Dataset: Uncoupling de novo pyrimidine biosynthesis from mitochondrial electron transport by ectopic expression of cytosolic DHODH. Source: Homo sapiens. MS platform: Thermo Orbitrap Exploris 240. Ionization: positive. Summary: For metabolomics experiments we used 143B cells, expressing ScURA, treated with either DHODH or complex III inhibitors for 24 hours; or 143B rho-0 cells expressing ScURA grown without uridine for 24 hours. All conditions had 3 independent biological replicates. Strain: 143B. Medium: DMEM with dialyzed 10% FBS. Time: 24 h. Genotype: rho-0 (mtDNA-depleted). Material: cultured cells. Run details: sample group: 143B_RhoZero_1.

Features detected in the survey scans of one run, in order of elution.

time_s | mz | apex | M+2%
859 | 560.810 | 1.4e5 | -
859 | 706.793 | 1.3e5 | -
859 | 790.775 | 8.7e4 | -
859 | 768.794 | 8.2e4 | -
859 | 662.829 | 8.1e4 | -
859 | 852.775 | 7.7e4 | -
859 | 582.792 | 5.6e4 | -
859 | 728.775 | 5.5e4 | -
859 | 874.758 | 5.4e4 | -
860 | 476.828 | 1.6e5 | -
860 | 644.793 | 1.4e5 | -
860 | 666.775 | 1.2e5 | -
860 | 806.785 | 8.2e4 | -
860 | 217.107 | 7.2e4 | -
860 | 795.794 | 7.1e4 | -
860 | 711.811 | 6.6e4 | -
860 | 733.793 | 6.3e4 | -
860 | 750.757 | 6.1e4 | -
861 | 753.803 | 7.3e4 | -
861 | 837.785 | 7.2e4 | -
861 | 817.776 | 6.4e4 | -
861 | 680.812 | 5.9e4 | -
861 | 879.776 | 5.4e4 | -
861 | 775.785 | 5.3e4 | -
861 | 742.812 | 5.0e4 | -
862 | 702.793 | 5.0e4 | -
864 | 171.138 | 6.1e4 | -
866 | 111.092 | 6.9e4 | -
866 | 394.316 | 5.3e4 | -
867 | 728.322 | 5.0e4 | -
868 | 885.297 | 8.6e4 | -
868 | 172.153 | 7.0e4 | -
868 | 314.217 | 6.9e4 | -
868 | 98.060 | 6.1e4 | -
869 | 65.868 | 8.6e4 | -
869 | 215.089 | 8.0e4 | -
869 | 270.191 | 5.1e4 | -
870 | 212.033 | 3.3e5 | -
870 | 226.925 | 1.9e5 | -
870 | 875.776 | 1.8e5 | -
870 | 240.144 | 1.5e5 | -
870 | 70.316 | 1.2e5 | -
870 | 234.932 | 9.3e4 | -
870 | 186.912 | 8.0e4 | -
870 | 289.237 | 6.5e4 | -
870 | 837.716 | 6.3e4 | -
870 | 209.138 | 6.1e4 | -
871 | 128.951 | 8.5e5 | -
871 | 234.077 | 6.9e5 | -
871 | 234.911 | 6.2e5 | -
871 | 168.942 | 3.0e5 | -
871 | 217.104 | 3.0e5 | -
871 | 202.921 | 1.7e5 | -
871 | 340.871 | 1.7e5 | -
871 | 261.131 | 1.7e5 | -
871 | 655.331 | 1.4e5 | -
871 | 644.340 | 1.3e5 | -
871 | 392.831 | 1.1e5 | -
871 | 158.165 | 1.1e5 | -
871 | 209.973 | 9.2e4 | -
871 | 202.924 | 8.3e4 | -
871 | 815.749 | 7.0e4 | -
872 | 764.739 | 4.0e5 | -
872 | 698.768 | 3.8e5 | -
872 | 801.815 | 2.9e5 | -
872 | 404.887 | 2.5e5 | -
872 | 297.921 | 1.5e5 | -
872 | 784.735 | 1.5e5 | -
872 | 771.785 | 1.5e5 | -
872 | 186.944 | 1.3e5 | -
872 | 528.856 | 1.2e5 | -
872 | 305.157 | 1.1e5 | -
872 | 292.876 | 1.1e5 | -
872 | 332.869 | 9.9e4 | -
872 | 312.165 | 9.0e4 | -
872 | 82.090 | 7.4e4 | -
872 | 762.767 | 7.3e4 | -
872 | 764.793 | 6.9e4 | -
872 | 79.725 | 6.3e4 | -
872 | 216.066 | 5.8e4 | -
873 | 884.794 | 9.0e5 | 7
873 | 354.895 | 7.9e5 | -
873 | 782.776 | 5.5e5 | -
873 | 509.850 | 3.5e5 | -
873 | 168.941 | 3.1e5 | -
873 | 833.785 | 3.0e5 | -
873 | 742.757 | 2.8e5 | -
873 | 519.838 | 2.6e5 | -
873 | 812.305 | 2.4e5 | -
873 | 729.793 | 2.0e5 | -
873 | 855.766 | 1.8e5 | -
873 | 442.875 | 1.7e5 | -
873 | 675.340 | 1.6e5 | -
873 | 667.794 | 1.6e5 | -
873 | 60.985 | 1.5e5 | -
873 | 62.980 | 1.4e5 | -
873 | 65.870 | 1.3e5 | -
873 | 613.340 | 1.2e5 | -
873 | 823.296 | 1.2e5 | -
873 | 708.313 | 1.2e5 | -
873 | 494.838 | 1.0e5 | -
873 | 866.758 | 9.4e4 | -
873 | 374.857 | 8.6e4 | -
873 | 780.836 | 7.9e4 | -
873 | 696.820 | 7.3e5 | -
873 | 130.958 | 7.2e5 | -
873 | 643.839 | 6.8e5 | -
873 | 853.794 | 6.3e5 | -
873 | 758.821 | 6.0e5 | -
873 | 665.820 | 5.9e5 | -
873 | 612.838 | 5.2e5 | -
873 | 634.820 | 3.6e5 | -
873 | 826.740 | 3.0e5 | -
873 | 68.728 | 2.4e5 | -
873 | 61.423 | 2.1e5 | -
873 | 559.856 | 2.1e5 | -
873 | 731.753 | 2.0e5 | -
873 | 292.921 | 1.9e5 | -
873 | 759.323 | 1.8e5 | -
873 | 497.855 | 1.6e5 | -
873 | 686.331 | 1.6e5 | -
873 | 854.295 | 1.4e5 | -
873 | 72.759 | 1.4e5 | -
873 | 677.313 | 1.4e5 | -
873 | 813.776 | 1.3e5 | -
873 | 865.287 | 1.3e5 | -
873 | 499.828 | 1.2e5 | -
873 | 410.882 | 1.2e5 | -
873 | 68.312 | 1.2e5 | -
873 | 318.888 | 1.2e5 | -
873 | 831.813 | 1.1e5 | -
873 | 582.340 | 1.0e5 | -
873 | 666.322 | 9.7e4 | -
873 | 866.732 | 9.5e4 | -
873 | 75.201 | 9.1e4 | -
873 | 308.886 | 8.9e4 | -
873 | 719.304 | 8.3e4 | -
873 | 562.330 | 7.9e4 | -
873 | 410.856 | 7.0e4 | -
873 | 95.219 | 6.5e4 | -
873 | 77.644 | 6.4e4 | -
874 | 727.821 | 8.6e5 | -
874 | 760.794 | 7.7e5 | -
874 | 720.775 | 6.9e5 | -
874 | 780.803 | 6.3e5 | -
874 | 623.829 | 5.2e5 | -
874 | 804.758 | 4.9e5 | -
874 | 541.819 | 3.4e5 | -
874 | 791.794 | 3.1e5 | -
874 | 173.078 | 2.9e5 | -
874 | 844.776 | 2.8e5 | -
874 | 770.314 | 2.5e5 | -
874 | 687.803 | 2.5e5 | -
874 | 435.855 | 2.4e5 | -
874 | 705.839 | 2.2e5 | -
874 | 656.802 | 2.1e5 | -
874 | 843.305 | 2.0e5 | -
874 | 739.313 | 1.9e5 | -
874 | 711.757 | 1.8e5 | -
874 | 824.767 | 1.5e5 | -
874 | 709.784 | 1.4e5 | -
874 | 817.721 | 1.4e5 | -
874 | 572.807 | 1.3e5 | -
874 | 583.811 | 1.3e5 | -
874 | 248.931 | 1.2e5 | -
874 | 717.331 | 1.2e5 | -
874 | 166.975 | 1.1e5 | -
874 | 357.909 | 8.7e4 | -
874 | 68.727 | 8.6e4 | -
874 | 70.755 | 7.9e4 | -
874 | 326.859 | 7.5e4 | -
875 | 685.830 | 9.4e5 | -
875 | 778.830 | 8.7e5 | -
875 | 769.812 | 8.3e5 | -
875 | 581.838 | 7.0e5 | -
875 | 674.839 | 6.1e5 | -
875 | 212.936 | 4.8e5 | -
875 | 106.972 | 4.7e5 | -
875 | 707.811 | 4.2e5 | -
875 | 320.904 | 3.9e5 | -
875 | 747.830 | 3.6e5 | -
875 | 864.785 | 3.3e5 | -
875 | 550.838 | 3.1e5 | -
875 | 561.829 | 3.0e5 | -
875 | 801.314 | 2.7e5 | -
875 | 316.188 | 2.5e5 | -
875 | 226.926 | 2.4e5 | -
875 | 895.785 | 2.3e5 | -
875 | 63.428 | 2.3e5 | -
875 | 590.856 | 2.3e5 | -
875 | 605.793 | 2.1e5 | -
875 | 340.893 | 1.9e5 | -
875 | 781.305 | 1.8e5 | -
875 | 317.916 | 1.8e5 | -
875 | 466.856 | 1.5e5 | -
875 | 186.956 | 1.5e5 | -
875 | 602.349 | 1.4e5 | -
875 | 298.922 | 1.4e5 | -
875 | 128.974 | 1.3e5 | -
875 | 171.063 | 1.3e5 | -
875 | 697.322 | 1.3e5 | -
875 | 79.648 | 1.2e5 | -
875 | 751.776 | 1.1e5 | -
875 | 466.843 | 1.1e5 | -
875 | 226.904 | 9.4e4 | -
875 | 504.849 | 9.4e4 | -
875 | 289.126 | 9.1e4 | -
875 | 358.900 | 9.0e4 | -
875 | 517.865 | 8.5e4 | -
875 | 162.929 | 6.9e4 | -
876 | 811.803 | 5.9e5 | -
876 | 342.886 | 5.9e5 | -
876 | 601.847 | 5.5e5 | -
876 | 358.919 | 5.1e5 | -
876 | 749.803 | 4.2e5 | -
876 | 442.901 | 3.1e5 | -
876 | 603.820 | 3.0e5 | -
876 | 168.951 | 3.0e5 | -
876 | 645.811 | 2.7e5 | -
876 | 862.812 | 2.5e5 | -
876 | 802.785 | 2.3e5 | -
876 | 677.815 | 2.3e5 | -
876 | 728.322 | 2.1e5 | -
876 | 625.803 | 1.8e5 | -
876 | 740.784 | 1.7e5 | -
876 | 678.771 | 1.6e5 | -
876 | 70.316 | 1.5e5 | -
876 | 85.221 | 1.2e5 | -
876 | 142.967 | 1.1e5 | -
876 | 572.820 | 1.0e5 | -
876 | 783.779 | 9.4e4 | -
876 | 102.974 | 8.8e4 | -
876 | 251.944 | 8.3e4 | -
876 | 234.968 | 8.3e4 | -
876 | 84.964 | 7.1e4 | -
877 | 64.016 | 7.8e5 | -
877 | 234.925 | 6.4e5 | -
877 | 842.803 | 5.6e5 | -
877 | 212.033 | 2.6e5 | -
877 | 789.821 | 2.1e5 | -
877 | 625.788 | 1.8e5 | -
877 | 550.869 | 1.7e5 | -
877 | 201.073 | 1.6e5 | -
877 | 245.099 | 1.3e5 | -
877 | 750.304 | 1.3e5 | -
877 | 870.703 | 1.2e5 | -
877 | 477.847 | 1.2e5 | -
877 | 873.804 | 1.1e5 | -
877 | 274.926 | 1.1e5 | -
877 | 621.857 | 1.0e5 | -
877 | 358.885 | 8.9e4 | -
877 | 226.936 | 8.8e4 | -
877 | 180.964 | 8.3e4 | -
877 | 88.979 | 7.1e4 | -
877 | 259.115 | 6.6e4 | -
878 | 319.904 | 5.8e5 | -
878 | 274.936 | 4.4e5 | -
878 | 539.847 | 3.0e5 | -
878 | 234.907 | 2.4e5 | -
878 | 663.847 | 1.8e5 | -
878 | 793.766 | 1.2e5 | -
878 | 612.870 | 8.8e4 | -
878 | 256.059 | 7.5e4 | -
878 | 638.797 | 7.4e4 | -
879 | 234.905 | 1.2e5 | -
879 | 254.932 | 1.2e5 | -
879 | 532.833 | 7.8e4 | -
879 | 186.912 | 7.3e4 | -
879 | 99.055 | 6.2e4 | -
880 | 128.957 | 6.9e5 | -
880 | 718.803 | 2.7e5 | -
880 | 261.121 | 1.2e5 | -
880 | 119.070 | 8.2e4 | -
881 | 168.948 | 6.0e5 | -
881 | 128.957 | 5.1e5 | -
881 | 168.952 | 1.9e5 | -
881 | 715.798 | 5.9e4 | -
882 | 202.924 | 8.9e4 | -
882 | 305.157 | 5.6e4 | -
882 | 245.211 | 5.0e4 | -
883 | 819.790 | 9.6e4 | -
883 | 626.840 | 8.7e4 | -
883 | 830.781 | 8.7e4 | -
883 | 693.816 | 7.7e4 | -
883 | 631.816 | 6.9e4 | -
883 | 861.781 | 6.9e4 | -
883 | 255.232 | 6.6e4 | -
883 | 746.798 | 6.0e4 | -
884 | 732.804 | 1.8e5 | -
884 | 735.808 | 1.3e5 | -
884 | 808.799 | 1.2e5 | -
884 | 816.786 | 1.2e5 | -
884 | 374.866 | 1.0e5 | -
884 | 710.822 | 9.1e4 | -
884 | 788.790 | 8.0e4 | -
884 | 777.799 | 7.9e4 | -
884 | 724.816 | 7.7e4 | -
884 | 194.102 | 6.4e4 | -
884 | 673.807 | 5.8e4 | -
885 | 462.820 | 7.0e5 | -
885 | 418.856 | 5.0e5 | -
885 | 568.785 | 3.4e5 | -
885 | 524.821 | 2.8e5 | -
885 | 546.803 | 1.8e5 | -
885 | 692.785 | 1.6e5 | -
885 | 330.877 | 1.5e5 | -
885 | 608.777 | 1.3e5 | -
885 | 652.767 | 1.3e5 | -
885 | 630.785 | 1.2e5 | -
885 | 754.786 | 1.1e5 | -
885 | 736.751 | 7.1e4 | -
885 | 336.872 | 6.6e4 | -
885 | 838.768 | 6.4e4 | -
885 | 743.794 | 5.9e4 | -
885 | 270.900 | 5.0e4 | -
886 | 440.838 | 4.8e5 | -
886 | 502.813 | 3.8e5 | -
886 | 564.839 | 2.6e5 | -
886 | 586.821 | 2.5e5 | -
886 | 670.803 | 2.3e5 | -
886 | 608.803 | 1.8e5 | -
886 | 714.768 | 1.1e5 | -
886 | 436.841 | 1.1e5 | -
886 | 674.749 | 9.3e4 | -
887 | 334.874 | 1.0e6 | -
887 | 268.902 | 4.6e5 | -
887 | 502.839 | 3.7e5 | -
887 | 480.857 | 3.1e5 | -
887 | 542.857 | 3.1e5 | -
887 | 312.892 | 2.9e5 | -
887 | 396.874 | 2.5e5 | -
887 | 648.822 | 2.1e5 | -
887 | 708.759 | 8.3e4 | -
887 | 785.787 | 7.5e4 | -
887 | 386.837 | 5.0e4 | -
887 | 624.751 | 5.0e4 | -
887 | 224.912 | 4.5e5 | -
887 | 478.794 | 3.6e5 | -
887 | 518.813 | 1.8e5 | -
887 | 540.795 | 1.6e5 | -
887 | 580.813 | 1.5e5 | -
887 | 496.831 | 1.4e5 | -
887 | 412.848 | 1.4e5 | -
887 | 664.795 | 1.1e5 | -
887 | 562.777 | 9.3e4 | -
887 | 646.759 | 7.9e4 | -
887 | 770.760 | 7.4e4 | -
887 | 414.820 | 5.8e4 | -
887 | 364.855 | 5.3e4 | -
887 | 854.742 | 5.2e4 | -
887 | 228.910 | 5.1e4 | -
887 | 470.820 | 5.0e4 | -
888 | 372.830 | 8.2e5 | -
888 | 412.823 | 5.3e5 | -
888 | 434.830 | 2.5e5 | -
888 | 456.812 | 2.2e5 | -
888 | 518.787 | 2.1e5 | -
888 | 558.831 | 2.0e5 | -
888 | 584.759 | 1.8e5 | -
888 | 302.855 | 1.5e5 | -
888 | 686.777 | 1.3e5 | -
888 | 602.795 | 1.2e5 | -
888 | 624.777 | 1.1e5 | -
888 | 342.847 | 8.9e4 | -
888 | 748.778 | 7.0e4 | -
888 | 730.742 | 6.5e4 | -
888 | 746.716 | 5.7e4 | -
888 | 668.742 | 5.0e4 | -
889 | 350.848 | 5.0e5 | -
889 | 374.828 | 1.3e5 | -
889 | 600.733 | 9.8e4 | -
889 | 534.761 | 9.6e4 | -
889 | 240.886 | 9.0e4 | -
889 | 352.846 | 8.4e4 | -
889 | 430.794 | 6.2e4 | -
889 | 640.751 | 6.0e4 | -
889 | 764.752 | 5.7e4 | -
889 | 786.734 | 5.7e4 | -
889 | 496.766 | 5.4e4 | -
889 | 662.733 | 5.4e4 | -
889 | 724.733 | 5.3e4 | -
889 | 594.725 | 5.0e4 | -
890 | 80.954 | 3.3e5 | -
890 | 202.892 | 2.8e5 | -
890 | 328.866 | 1.5e5 | -
890 | 680.769 | 1.1e5 | -
890 | 618.769 | 9.0e4 | -
890 | 702.751 | 8.6e4 | -
890 | 122.946 | 7.0e4 | -
890 | 616.707 | 6.5e4 | -
890 | 578.751 | 6.4e4 | -
891 | 428.796 | 2.9e5 | -
891 | 494.768 | 2.1e5 | -
891 | 450.804 | 1.9e5 | -
891 | 574.805 | 1.6e5 | -
891 | 284.876 | 1.3e5 | -
891 | 596.787 | 1.3e5 | -
891 | 512.805 | 1.0e5 | -
891 | 556.768 | 1.0e5 | -
891 | 534.787 | 9.9e4 | -
